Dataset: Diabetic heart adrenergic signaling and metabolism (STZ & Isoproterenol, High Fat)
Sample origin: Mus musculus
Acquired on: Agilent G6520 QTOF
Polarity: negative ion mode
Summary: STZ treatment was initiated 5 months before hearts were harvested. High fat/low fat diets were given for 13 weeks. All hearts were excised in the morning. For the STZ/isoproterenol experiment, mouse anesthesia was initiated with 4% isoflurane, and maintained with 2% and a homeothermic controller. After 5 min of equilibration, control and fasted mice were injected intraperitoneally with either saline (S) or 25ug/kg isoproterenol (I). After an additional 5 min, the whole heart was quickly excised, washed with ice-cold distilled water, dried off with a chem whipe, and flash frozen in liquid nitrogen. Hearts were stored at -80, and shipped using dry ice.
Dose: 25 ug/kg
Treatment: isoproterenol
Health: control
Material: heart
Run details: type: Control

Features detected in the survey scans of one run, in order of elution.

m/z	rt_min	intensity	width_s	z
804.445	31.10	2.0e3	70	-
391.268	31.10	8.4e2	61	-
797.518	31.15	1.5e3	134	-
806.447	31.19	1.3e3	9	-
823.536	31.20	9.7e2	9	-
759.539	31.22	1.6e3	126	-
309.206	31.24	1.4e3	62	1
120.029	31.24	9.0e2	48	-
779.486	31.24	9.0e2	11	-
771.499	31.24	8.6e2	63	-
745.472	31.30	1.1e3	23	-
732.508	31.32	1.6e3	7	-
256.222	31.32	1.3e3	62	-
253.205	31.32	8.1e2	16	-
479.282	31.32	7.9e2	28	-
700.476	31.37	2.3e3	155	-
830.460	31.37	1.6e3	87	1
965.964	31.38	1.6e3	212	-
727.511	31.38	7.9e2	19	-
701.483	31.42	8.1e2	11	-
841.541	31.43	9.0e2	39	-
701.475	31.45	8.1e2	17	-
479.156	31.47	8.9e2	71	-
233.031	31.48	8.9e2	53	-
635.178	31.50	1.3e3	12	-
819.558	31.52	3.9e3	132	-
758.538	31.52	2.7e3	121	-
592.338	31.53	8.9e2	40	-
741.497	31.57	3.9e3	45	-
866.542	31.58	1.1e3	30	1
716.486	31.60	1.1e3	49	-
112.043	31.62	8.9e2	37	-
1121.977	31.62	8.4e2	49	1
247.033	31.63	1.0e3	35	-
796.520	31.65	3.7e3	130	-
406.139	31.65	2.8e3	205	-
742.496	31.65	1.2e3	14	1
465.107	31.67	1.5e3	135	-
728.501	31.67	1.1e3	136	-
911.529	31.68	1.4e3	67	-
303.217	31.68	1.0e3	73	-
636.185	31.70	8.0e2	51	-
762.479	31.72	9.3e2	29	1
695.436	31.73	1.0e3	42	-
742.501	31.75	1.2e3	44	-
280.221	31.77	1.1e3	109	-
275.094	31.77	8.3e2	14	-
198.942	31.80	1.0e3	43	-
285.084	31.82	1.2e3	72	-
744.523	31.82	1.2e3	96	-
798.502	31.82	9.7e2	41	-
208.059	31.82	9.5e2	99	-
701.482	31.82	9.0e2	4	-
823.541	31.83	1.1e3	35	-
770.515	31.83	1.1e3	19	-
668.546	31.83	8.3e2	78	-
802.513	31.85	1.3e3	45	-
733.498	31.85	8.1e2	49	-
670.557	31.87	1.0e3	41	-
778.507	31.90	2.5e3	58	1
912.532	31.90	7.9e2	73	-
593.542	31.92	1.2e3	24	-
816.528	31.92	9.1e2	28	-
1024.327	31.93	1.3e3	40	1
177.031	31.93	8.3e2	25	-
1023.324	31.98	1.3e3	57	-
803.508	31.98	8.9e2	13	-
781.471	32.00	1.2e3	68	-
991.916	32.00	8.9e2	125	-
407.139	32.01	1.2e3	70	-
841.543	32.01	1.1e3	67	-
257.910	32.01	7.9e2	14	-
872.557	32.05	3.9e3	103	-
848.526	32.05	2.6e3	82	-
838.522	32.05	1.5e3	92	1
701.481	32.05	9.0e2	15	-
289.044	32.06	1.1e3	49	-
275.092	32.06	9.8e2	14	-
391.269	32.10	8.1e2	27	-
861.521	32.10	7.9e2	14	-
840.540	32.11	2.0e3	86	-
866.542	32.11	1.5e3	36	1
755.461	32.11	1.2e3	89	-
227.187	32.11	7.9e2	28	-
289.047	32.16	8.8e2	10	-
232.989	32.16	8.1e2	13	-
878.541	32.16	8.1e2	9	-
751.504	32.20	1.6e3	80	-
808.547	32.21	2.4e3	93	1
233.031	32.21	1.0e3	20	-
835.512	32.21	8.6e2	10	-
329.236	32.21	8.5e2	20	-
759.522	32.23	8.7e2	8	-
275.092	32.23	8.6e2	18	-
898.573	32.25	9.2e2	93	-
767.507	32.25	8.5e2	59	-
593.545	32.26	1.3e3	224	-
834.518	32.28	1.1e3	25	-
256.223	32.30	1.1e3	33	-
280.222	32.30	1.1e3	41	-
